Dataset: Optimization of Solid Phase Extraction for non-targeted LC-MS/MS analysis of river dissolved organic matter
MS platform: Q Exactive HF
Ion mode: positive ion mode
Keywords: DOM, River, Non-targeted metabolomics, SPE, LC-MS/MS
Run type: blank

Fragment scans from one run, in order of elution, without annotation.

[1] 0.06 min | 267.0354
59.0319:2 73.0474:98 79.0217:2 91.0578:100 93.0374:2 192.9824:4 211.0274:4 219.8642:3 225.0432:6 227.0229:8 229.0016:39 240.9468:3 247.0124:7 248.9899:2 251.0041:8 252.9837:29 265.0199:21 267.0345:20

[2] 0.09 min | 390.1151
72.0842:3 73.0475:5 94.8981:3 266.9980:9 276.8242:4 283.0302:100 285.0114:6 285.0458:64 301.0398:12

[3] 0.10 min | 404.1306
89.9147:4 123.0087:4 130.1249:5 183.9521:5 281.0507:10 283.0296:19 299.0616:100 332.2462:4 360.4189:4

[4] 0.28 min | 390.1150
266.9998:7 267.0327:2 269.0140:5 283.0303:100 285.0119:3 285.0456:57 299.0612:3 301.0412:10 359.2476:3 370.9504:2

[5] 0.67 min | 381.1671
50.5295:4 74.4708:4 148.6308:5 217.3873:30 303.3251:8 349.1409:100 381.1654:15

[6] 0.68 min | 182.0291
80.9456:7 98.9560:3 116.9664:15 130.9819:20 131.9530:3 144.9975:16 154.9817:2 156.9974:8 159.0130:100 168.0137:2 175.0080:5 182.0285:2

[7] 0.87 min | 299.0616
101.1080:5 104.9746:6 118.8598:6 213.9777:6 222.1869:13 283.0313:19 285.0285:8 299.0621:100

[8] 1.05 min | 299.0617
100.9232:5 101.0089:5 221.7450:8 243.8272:5 266.9998:7 283.0298:17 299.0614:100

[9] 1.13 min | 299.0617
58.0048:3 66.0551:4 73.0476:5 77.9475:4 111.9953:4 219.8773:14 252.0433:4 281.0533:9 283.0302:24 299.0614:100

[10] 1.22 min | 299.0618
73.0472:5 91.0579:4 133.9657:4 137.8364:4 219.8779:13 281.0508:6 283.0297:21 299.0616:100

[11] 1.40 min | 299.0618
132.8934:5 176.9081:4 219.8707:17 281.0512:6 283.0303:15 285.0278:8 299.0619:100

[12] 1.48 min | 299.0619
53.0464:5 91.0575:7 219.8752:16 242.8763:5 244.7319:5 281.0521:8 283.0302:12 299.0610:100

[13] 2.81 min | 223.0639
55.0455:21 63.0296:20 187.0515:26 205.0624:100 209.0112:26 223.0642:47

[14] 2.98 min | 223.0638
73.0471:24 187.0506:33 205.0612:100 207.0319:27 223.0632:60

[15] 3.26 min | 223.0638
55.0187:22 68.9855:20 91.0578:48 205.0634:100 223.0649:33

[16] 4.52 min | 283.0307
120.0996:9 168.0858:8 176.1980:9 266.9984:21 268.9774:100

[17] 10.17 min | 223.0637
54.9238:13 101.0457:15 205.0620:29 209.0114:18 217.1587:100 223.0633:45

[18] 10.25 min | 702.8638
90.9772:75 158.9640:68 226.9516:100 303.3243:6

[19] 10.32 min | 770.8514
61.0779:5 83.9227:5 90.9771:61 158.9642:57 226.9513:100 303.3434:10 322.9473:5 374.4425:5 498.3557:6 508.2850:5 688.0195:5

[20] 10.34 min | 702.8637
60.9826:4 90.9772:63 158.9643:57 226.9516:100 233.2201:4 303.3160:9 577.1412:4

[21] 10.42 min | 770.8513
70.9181:5 90.9771:59 158.9642:60 223.0835:10 226.9516:100 362.9270:9

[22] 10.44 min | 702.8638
90.9772:73 100.9303:3 158.9642:60 171.9872:3 185.1583:3 222.7728:6 226.9516:100

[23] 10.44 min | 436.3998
57.0705:11 64.9860:3 73.9630:3 74.0970:100

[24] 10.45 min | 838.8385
90.9772:41 141.9243:4 158.9644:37 184.8742:5 185.1820:5 226.9515:100 252.1846:6 287.2179:4 303.3399:10 329.9415:6 362.9247:15 430.9111:7

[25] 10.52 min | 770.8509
86.9155:5 90.9772:72 130.9023:5 158.9639:56 166.9040:5 226.9270:8 226.9515:100 294.9390:6 362.9247:10 403.7762:4

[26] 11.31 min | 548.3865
57.0705:11 74.0970:100 303.3155:5 303.3531:5

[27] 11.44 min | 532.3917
57.0706:12 74.0970:100 130.8821:3 219.7957:13 226.1282:4 248.9541:3 517.8850:4

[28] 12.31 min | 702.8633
59.0499:4 90.9772:47 158.9646:45 164.8627:4 226.9514:100 362.9299:5 403.2889:3

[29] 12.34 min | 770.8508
53.8925:6 62.9835:6 73.9261:5 90.9771:65 158.9639:52 222.9109:7 223.8007:9 226.9516:100 290.7577:7 362.9256:9 395.6617:6 416.3551:7 462.1176:7

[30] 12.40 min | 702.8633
81.9678:5 90.9772:68 141.1168:4 144.1534:5 158.9641:59 226.9513:100 294.9365:6 462.8694:5 687.7432:5

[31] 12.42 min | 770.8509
76.9696:5 90.9770:61 158.9639:61 223.9535:8 226.9516:100 362.9230:6 608.3722:6

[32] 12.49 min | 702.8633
60.0083:4 90.9772:77 158.9640:60 226.9275:7 226.9514:100 307.3664:4 310.2164:4 362.9285:7 379.6596:5 479.2097:4 659.2476:5 694.0990:5

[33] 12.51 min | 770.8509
90.9772:76 111.8971:6 158.9641:70 161.0774:5 226.9514:100 303.3090:9 303.3456:11 362.9253:8 443.1186:6

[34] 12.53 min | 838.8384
90.9771:52 135.0078:6 158.9643:54 226.9516:100 238.0298:7 303.3196:14 303.3537:7 362.9259:16 430.9136:6 560.6962:6 700.4191:7

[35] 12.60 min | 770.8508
90.9772:61 158.9641:54 226.9516:100 303.3196:11 362.9254:11

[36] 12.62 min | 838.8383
90.9772:48 158.9642:57 226.9520:100 294.9381:8 303.3324:16 362.9249:14 447.2678:5 523.4911:6

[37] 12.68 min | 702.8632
71.0486:3 75.9271:3 89.9086:3 90.9771:74 111.0993:3 158.9640:65 209.2588:4 226.9513:100 294.9380:4 362.9250:5 488.2444:4

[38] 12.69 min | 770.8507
90.9771:62 158.9640:65 217.0894:12 217.1154:20 226.9516:100 257.2096:4 303.3254:9 362.9240:10 743.1664:4 744.7256:7

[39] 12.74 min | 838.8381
85.0642:6 90.9772:60 99.9856:5 158.9647:52 226.9512:100 362.9250:14 430.9131:6 635.4274:6

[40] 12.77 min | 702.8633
90.9771:61 158.9640:52 226.9515:100 242.9982:2 362.9245:5 481.2825:2

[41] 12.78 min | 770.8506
90.9771:60 158.9642:53 226.9513:100 303.3255:11 307.7395:3 362.9265:11

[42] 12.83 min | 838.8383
90.9772:50 103.0600:4 158.9640:53 220.0001:15 226.9275:6 226.9515:100 337.8902:4 362.9277:18 430.9115:4 800.1447:5

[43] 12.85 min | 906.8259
76.8857:5 90.9773:44 158.9646:52 182.0626:5 203.7637:5 226.9516:100 294.9388:6 362.9236:13 430.9106:10

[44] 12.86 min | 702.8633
90.9771:66 158.9642:63 226.9514:100 294.9383:3 303.3163:7 331.0751:3 362.9276:5 441.8956:2

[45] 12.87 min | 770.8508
82.9418:3 90.9772:73 158.9642:66 226.9514:100 269.2248:4 286.9372:4 294.9380:5 302.1818:4 334.7938:5 362.9258:8 430.9086:5 585.2596:4 611.5990:4 704.0516:5 724.5764:4

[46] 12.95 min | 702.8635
90.9771:71 158.9641:63 226.9514:100 303.3437:6 362.9260:4 547.7080:2

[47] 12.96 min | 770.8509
90.9771:57 158.9642:49 223.8923:2 226.9516:100 294.9384:4 302.7108:3 352.4310:3 362.9271:12 427.2434:3

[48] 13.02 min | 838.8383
90.9772:44 158.9641:55 224.0697:3 226.9515:100 226.9768:6 294.9397:5 306.7605:3 345.8342:3 362.9262:20 430.9138:5 533.4404:3 581.8885:4 624.1771:4 822.7201:3

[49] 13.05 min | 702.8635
70.9881:2 90.9772:69 158.9643:63 226.9515:100 228.8577:2 230.1559:2 294.9398:3 303.3154:7 303.3541:4 362.9270:3

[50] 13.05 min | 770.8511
90.9771:66 158.9641:63 226.9515:100 294.9393:5 303.3405:3 362.9264:10 575.7280:2 623.5948:3

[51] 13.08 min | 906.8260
85.8861:3 90.9772:45 158.9639:46 222.2258:3 226.9514:100 294.9387:4 362.9284:16 430.9156:6 443.9272:3

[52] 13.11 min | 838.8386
90.9772:53 158.9642:48 187.9601:3 226.9514:100 294.9382:4 316.0585:3 362.9261:15 367.3933:3 430.9144:6

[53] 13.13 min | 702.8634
90.9772:68 158.9641:57 226.9516:100 294.9379:3 299.0052:2 303.3101:5 303.3519:3 362.9255:5

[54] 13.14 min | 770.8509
54.9824:2 67.9052:3 90.9772:63 158.9642:56 216.2601:2 226.9516:100 294.9387:4 362.9254:9 749.1140:2

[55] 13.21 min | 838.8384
63.9420:2 90.9771:46 100.8584:3 121.8551:3 135.0752:3 158.9640:48 226.9516:100 226.9770:6 269.2777:3 294.9392:6 362.9274:16 387.8371:3 405.2532:3 430.9111:5 445.3927:3 693.2389:3

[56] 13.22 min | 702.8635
89.9107:2 90.9772:67 158.9642:60 226.9515:100 226.9730:2 294.9375:3 303.3099:2 303.3458:4 362.9240:5 376.3798:2

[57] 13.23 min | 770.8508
89.9124:2 90.9771:66 131.8959:2 158.9642:57 180.9578:2 226.9515:100 226.9770:5 238.0726:3 294.9381:3 303.3277:10 362.9248:8 417.1480:2 433.1115:2 525.4213:3 611.6044:3

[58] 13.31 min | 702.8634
90.9772:87 158.9642:70 225.1169:3 226.9516:100 294.9362:2 362.9247:6 410.1118:2 664.1938:3

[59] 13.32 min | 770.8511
90.9180:2 90.9772:53 158.9642:51 164.1894:2 166.0203:2 194.0568:2 226.9515:100 226.9770:4 294.9393:4 303.3243:6 362.9258:11 441.0955:2 474.5361:2 674.2563:2

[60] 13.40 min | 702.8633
90.9772:72 158.9641:64 226.9516:100 294.9398:3 303.3378:5 362.9256:8 500.5805:2 685.5214:3
